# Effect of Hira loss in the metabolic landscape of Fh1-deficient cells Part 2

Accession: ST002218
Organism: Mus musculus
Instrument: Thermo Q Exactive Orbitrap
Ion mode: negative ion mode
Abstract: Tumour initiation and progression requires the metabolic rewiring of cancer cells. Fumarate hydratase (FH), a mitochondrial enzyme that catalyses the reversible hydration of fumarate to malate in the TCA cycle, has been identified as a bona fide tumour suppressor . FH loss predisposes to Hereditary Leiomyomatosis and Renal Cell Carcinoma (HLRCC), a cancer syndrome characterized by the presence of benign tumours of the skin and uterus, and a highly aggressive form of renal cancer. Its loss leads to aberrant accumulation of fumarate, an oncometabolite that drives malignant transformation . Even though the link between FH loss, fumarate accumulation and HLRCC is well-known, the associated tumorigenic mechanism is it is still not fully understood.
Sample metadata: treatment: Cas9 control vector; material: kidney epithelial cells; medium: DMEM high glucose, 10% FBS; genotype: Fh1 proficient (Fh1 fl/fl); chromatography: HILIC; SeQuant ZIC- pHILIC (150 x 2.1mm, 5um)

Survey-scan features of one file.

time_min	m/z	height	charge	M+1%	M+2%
6.05	94.981	1.6e6	-	-	-
6.05	121.030	1.3e6	-	-	-
6.07	116.072	3.3e7	1	5	-
6.15	101.061	9.0e6	-	-	-
6.15	124.122	8.0e6	1	5	-
6.17	117.075	1.5e6	-	-	-
6.19	129.092	1.5e6	-	-	-
6.28	101.061	8.9e6	-	-	-
6.38	101.061	8.7e6	-	-	-
6.44	78.919	1.2e6	-	-	-
6.46	101.061	8.9e6	-	-	-
6.46	151.061	6.3e6	1	6	1
6.49	91.022	3.3e6	-	-	-
6.51	230.987	1.6e6	-	-	-
6.53	80.917	1.5e6	-	-	-
6.55	232.985	1.5e6	-	-	-
6.61	114.056	2.3e7	1	6	-
6.63	80.917	2.0e6	-	-	-
6.63	78.919	1.8e6	-	-	-
6.72	129.092	1.6e6	-	-	-
6.76	135.030	8.9e6	-	-	-
6.93	129.092	1.5e6	-	-	-
6.95	101.061	8.7e6	-	-	-
7.01	101.061	8.9e6	-	-	-
7.01	91.022	3.5e6	-	-	-
7.01	87.045	1.9e6	-	-	-
7.01	129.092	1.5e6	-	-	-
7.07	98.967	1.3e6	-	-	-
7.16	128.035	1.5e6	-	-	-
7.18	134.895	2.0e6	-	-	-
7.22	98.967	2.3e6	-	-	-
7.35	98.967	3.5e6	-	-	-
7.35	93.035	1.9e6	-	-	-
7.37	134.895	1.4e6	-	-	-
7.39	367.106	3.1e6	1	12	4
7.39	87.045	1.5e6	-	-	-
7.41	143.108	2.7e6	-	-	-
7.41	89.025	2.1e6	-	-	-
7.45	98.967	4.5e6	-	-	-
7.47	179.056	4.0e6	1	9	-
7.49	215.033	1.3e8	1	7	34
7.51	115.077	3.0e6	-	-	-
7.51	91.022	2.4e6	-	-	-
7.53	238.025	1.3e6	1	11	-
7.57	89.024	1.7e6	-	-	-
7.66	180.067	2.7e7	1	10	1
7.66	246.057	8.4e6	-	-	-
7.68	135.030	7.1e6	-	-	-
7.68	218.040	2.0e6	-	-	-
7.68	89.024	1.6e6	-	-	-
7.70	248.054	3.1e6	-	-	-
7.72	216.043	5.4e6	-	-	-
7.74	169.098	2.9e6	1	9	-
7.76	98.967	6.1e6	-	-	-
7.80	96.970	1.7e7	-	-	-
7.80	94.925	1.4e6	-	-	-
7.87	92.928	1.7e6	-	-	-
7.89	157.037	7.8e6	1	5	1
7.91	143.108	1.8e6	-	-	-
8.10	96.970	2.0e7	1	1	1
8.20	91.022	1.5e6	-	-	-
8.24	128.035	1.2e7	1	6	1
8.26	96.970	2.0e7	-	-	-
8.26	98.967	7.9e6	1	1	1
8.31	117.019	3.5e6	1	4	-
8.33	217.048	1.8e8	1	7	35
8.33	287.052	3.6e6	1	9	-
8.33	87.045	1.4e6	-	-	-
8.35	129.092	1.4e6	-	-	-
8.37	181.072	3.9e7	1	7	1
8.37	89.025	1.9e6	-	-	-
8.37	121.030	1.2e6	-	-	-
8.39	134.895	2.0e6	-	-	-
8.39	370.141	1.4e6	-	-	-
8.41	371.137	5.7e6	1	14	4
8.41	135.030	3.3e6	1	5	-
8.43	101.061	8.4e6	-	-	-
8.45	211.002	1.6e6	1	9	-
8.47	89.025	1.8e6	-	-	-
8.50	115.077	3.9e6	-	-	-
8.50	87.045	1.8e6	-	-	-
8.50	129.092	1.6e6	-	-	-
8.54	166.054	6.1e6	-	-	-
8.54	167.021	2.0e6	1	5	-
8.56	91.022	3.3e6	-	-	-
8.62	165.041	2.6e6	1	6	-
8.62	121.030	1.4e6	-	-	-
8.64	166.054	7.1e6	1	6	5
8.64	143.108	3.2e6	-	-	-
8.66	129.092	1.5e6	-	-	-
8.73	101.061	9.1e6	-	-	-
8.79	245.114	4.7e6	1	10	1
8.87	129.092	1.5e6	-	-	-
8.89	245.043	2.0e7	1	7	1
8.89	369.121	1.6e6	1	17	3
8.93	96.970	1.8e6	-	-	-
8.93	121.030	1.4e6	-	-	-
8.95	89.025	3.9e6	-	-	-
8.95	119.035	1.3e6	-	-	-
9.00	101.025	1.7e6	-	-	-
9.02	91.022	3.6e6	-	-	-
9.04	359.120	3.8e6	1	15	4
9.04	349.162	2.5e6	1	18	3
9.04	169.098	1.8e6	1	9	-
9.04	71.014	1.2e6	-	-	-
9.06	179.056	7.8e6	1	6	-
9.06	101.024	1.8e6	-	-	-
9.06	119.035	1.7e6	-	-	-
9.12	96.970	1.8e6	-	-	-
9.16	101.024	1.7e6	-	-	-
9.18	101.061	8.8e6	-	-	-
9.18	87.045	1.9e6	-	-	-
9.20	121.030	1.3e6	-	-	-
9.20	211.084	1.2e6	1	12	-
9.25	329.139	2.3e6	1	14	6
9.27	143.108	3.1e6	-	-	-
9.27	311.110	2.1e6	1	16	-
9.27	383.101	1.7e6	1	15	-
9.27	71.014	1.6e6	-	-	-
9.29	298.114	9.5e7	1	11	2
9.29	118.051	9.2e7	1	4	1
9.29	195.051	6.5e7	1	7	1
9.29	89.024	4.6e6	1	5	73
9.29	259.091	2.9e6	1	9	-
9.29	131.046	2.3e6	1	6	-
9.31	242.052	2.1e6	1	10	-
9.37	93.035	2.4e6	-	-	-
9.37	277.033	1.5e6	1	8	-
9.39	367.105	8.7e6	1	13	3
9.39	89.024	5.3e6	-	-	-
9.39	366.109	2.2e6	-	-	-
9.39	417.188	1.4e6	1	25	-
9.41	215.033	4.1e7	1	7	33
9.41	119.035	1.9e6	1	6	-
9.41	547.169	1.6e6	1	25	6
9.41	71.014	1.5e6	-	-	-
9.43	89.024	5.2e6	-	-	-
9.43	113.025	2.9e6	-	-	-
9.43	161.046	2.1e6	1	6	-
9.43	347.103	2.0e6	1	14	2
9.43	96.970	1.6e6	-	-	-
9.45	308.099	2.1e6	1	15	-
9.47	93.035	2.2e6	-	-	-
9.47	101.024	2.0e6	-	-	-
9.47	170.997	1.6e6	-	-	-
9.49	335.096	1.4e6	1	15	10
9.51	271.004	1.5e6	-	-	-
9.58	124.007	2.4e8	-	-	-
9.58	101.024	1.8e6	-	-	-
9.60	87.045	1.9e6	-	-	-
9.60	499.052	1.5e6	1	15	20
9.60	96.970	1.4e6	-	-	-
9.60	130.062	1.3e6	-	-	-
9.62	249.022	1.3e7	1	4	9
9.62	88.040	8.8e6	1	8	-
9.62	130.051	2.2e6	1	7	-
9.62	125.007	2.0e6	1	3	13
9.64	124.007	2.6e8	1	0	5
9.64	304.071	1.4e7	1	9	-
9.64	101.061	9.4e6	-	-	-
9.64	125.011	5.7e6	-	-	-
9.66	88.040	2.6e7	1	3	-
9.66	165.019	2.0e6	1	8	-
9.66	129.092	1.6e6	-	-	-
9.68	121.030	2.0e6	-	-	-
9.68	506.125	1.2e6	1	16	10
9.70	381.111	1.1e7	1	10	4
9.72	310.126	1.9e6	1	12	-
9.72	436.159	1.5e6	1	17	-
9.74	130.062	8.8e6	1	4	-
9.74	87.045	1.8e6	1	3	68
9.74	242.080	1.6e6	-	-	-
9.76	88.040	3.5e7	1	3	-
9.76	387.166	6.5e6	1	13	2
9.76	302.101	1.8e6	1	9	-
9.76	121.030	1.6e6	-	-	-
9.76	94.981	1.4e6	-	-	-
9.78	318.096	5.5e7	1	10	2
9.78	171.006	3.3e7	1	3	1
9.78	256.096	6.7e6	1	9	1
9.78	197.022	5.4e6	1	6	-
9.78	91.022	3.5e6	-	-	-
9.78	428.110	1.3e6	1	12	-
9.80	334.126	2.9e6	1	13	3
9.80	226.049	1.6e6	1	8	-
9.82	154.062	3.4e7	1	7	1
9.91	93.035	2.2e6	-	-	-
9.91	161.057	1.3e6	-	-	-
9.97	288.120	1.6e7	1	12	1
10.01	101.061	8.5e6	-	-	-
10.01	115.077	3.8e6	-	-	-
10.01	143.108	3.1e6	-	-	-
10.01	288.076	1.4e6	1	8	5
10.01	231.099	1.2e6	1	10	-
10.03	108.013	2.8e6	1	2	4
10.14	166.054	5.7e6	-	-	-
10.16	129.092	1.5e6	-	-	-
10.18	101.061	8.5e6	-	-	-
10.24	127.051	8.6e6	-	-	-
10.24	168.043	2.0e6	1	4	-
